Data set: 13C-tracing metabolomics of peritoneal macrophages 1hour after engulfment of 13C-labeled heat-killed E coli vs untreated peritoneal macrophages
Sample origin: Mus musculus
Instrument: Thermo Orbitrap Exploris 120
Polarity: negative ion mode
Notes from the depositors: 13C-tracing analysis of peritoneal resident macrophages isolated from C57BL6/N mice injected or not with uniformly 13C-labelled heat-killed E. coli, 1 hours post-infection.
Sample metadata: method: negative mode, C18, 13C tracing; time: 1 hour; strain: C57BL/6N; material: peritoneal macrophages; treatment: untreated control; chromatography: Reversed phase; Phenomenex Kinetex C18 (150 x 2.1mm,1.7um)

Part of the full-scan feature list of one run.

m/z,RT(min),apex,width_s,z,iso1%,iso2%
379.244,2.29,3.0e5,12,-,-,-
424.273,2.29,2.7e5,11,-,-,-
611.329,2.29,2.3e5,16,-,-,-
794.547,2.29,2.0e5,4,-,-,-
259.082,2.29,2.0e5,3,-,-,-
758.498,2.29,1.8e5,3,-,-,-
118.016,2.29,1.8e5,9,-,-,-
542.301,2.29,1.7e5,3,-,-,-
239.092,2.29,1.7e5,4,-,-,-
545.264,2.29,1.2e5,2,-,-,-
233.155,2.30,8.2e5,2,-,-,-
186.158,2.30,8.0e5,2,-,-,-
533.352,2.30,8.0e5,29,-,-,-
627.539,2.30,7.3e5,2,1,36,-
491.360,2.30,5.8e5,2,-,-,-
329.234,2.30,1.8e5,2,-,-,-
763.511,2.30,1.7e5,2,-,-,-
269.249,2.30,1.7e5,2,-,-,-
285.134,2.30,1.6e5,5,-,-,-
862.560,2.30,1.5e5,2,-,-,-
203.093,2.30,1.5e5,14,-,-,-
372.294,2.30,1.3e5,2,-,-,-
299.259,2.30,7.2e5,2,1,20,-
820.602,2.30,2.6e5,6,-,-,-
411.312,2.30,2.3e5,11,-,-,-
857.518,2.30,2.1e5,1,-,-,-
409.262,2.30,1.8e5,7,-,-,-
805.616,2.30,1.6e5,2,-,-,-
544.450,2.30,1.2e5,2,-,-,-
285.244,2.31,7.8e5,4,-,-,-
723.517,2.31,6.1e5,20,-,-,-
724.529,2.31,4.9e5,9,-,-,-
249.078,2.31,1.5e5,1,-,-,-
723.498,2.31,1.2e5,4,-,-,-
742.540,2.31,6.4e5,51,-,-,-
767.543,2.31,4.1e5,16,-,-,-
728.560,2.31,3.6e5,8,1,68,-
454.274,2.31,3.5e5,18,-,-,-
762.508,2.31,2.9e5,10,-,-,-
792.554,2.31,2.4e5,14,-,-,-
737.537,2.31,2.3e5,20,-,-,-
390.294,2.31,1.6e5,3,-,-,-
431.229,2.31,1.5e5,3,-,-,-
868.607,2.31,1.3e5,3,-,-,-
505.375,2.32,9.4e5,2,1,18,-
726.545,2.32,7.2e5,17,1,45,-
793.503,2.32,6.0e5,2,-,-,-
814.559,2.32,2.3e5,6,-,-,-
385.296,2.32,2.1e5,5,-,-,-
438.253,2.32,1.9e5,11,-,-,-
425.071,2.32,1.5e5,1,-,-,-
127.001,2.32,1.4e5,2,-,-,-
288.779,2.32,1.4e5,1,-,-,-
612.403,2.32,1.2e5,2,-,-,-
166.040,2.32,7.4e5,1,-,-,-
149.010,2.32,6.4e5,1,-,-,-
825.538,2.32,5.9e5,1,-,-,-
881.518,2.32,4.8e5,2,-,-,-
423.074,2.32,4.6e5,1,-,-,-
506.289,2.32,2.6e5,7,-,-,-
160.038,2.32,1.4e5,2,-,-,-
91.058,2.32,4.4e5,2,-,-,-
467.232,2.32,3.1e5,18,-,-,-
397.254,2.32,3.0e5,7,-,-,-
527.254,2.32,2.6e5,12,-,-,-
381.260,2.32,2.1e5,15,-,-,-
793.558,2.32,1.7e5,4,-,-,-
91.170,2.32,1.7e5,1,-,-,-
445.336,2.32,1.5e5,2,-,-,-
409.262,2.33,1.6e5,1,-,-,-
343.212,2.33,1.6e5,1,-,-,-
369.301,2.33,2.4e5,2,-,-,-
842.981,2.33,1.5e5,4,-,-,-
148.953,2.33,1.4e5,5,-,-,-
341.167,2.33,1.2e5,3,-,-,-
439.256,2.33,1.2e5,3,-,-,-
751.548,2.34,4.8e5,10,-,-,-
392.284,2.34,3.3e5,14,-,-,-
699.517,2.34,2.2e5,17,-,-,-
217.108,2.34,2.2e5,30,-,-,-
590.268,2.34,2.1e5,12,-,-,-
79.957,2.34,1.6e5,1,-,-,-
272.231,2.34,1.4e5,2,-,-,-
688.492,2.34,9.0e5,20,-,-,-
441.263,2.34,3.8e5,13,-,-,-
525.201,2.34,2.9e5,13,-,-,-
872.695,2.34,2.8e5,11,-,-,-
249.078,2.34,2.3e5,7,-,-,-
495.442,2.34,2.3e5,2,-,-,-
239.060,2.34,2.0e5,6,-,-,-
443.259,2.34,2.0e5,2,-,-,-
725.616,2.34,2.0e5,10,-,-,-
357.192,2.34,1.6e5,3,-,-,-
483.369,2.34,1.5e5,2,-,-,-
213.113,2.34,1.4e5,5,-,-,-
764.524,2.35,7.0e5,14,1,52,-
353.216,2.35,2.2e5,5,-,-,-
793.536,2.35,2.2e5,15,-,-,-
187.134,2.35,2.0e5,2,-,-,-
315.181,2.35,1.5e5,6,-,-,-
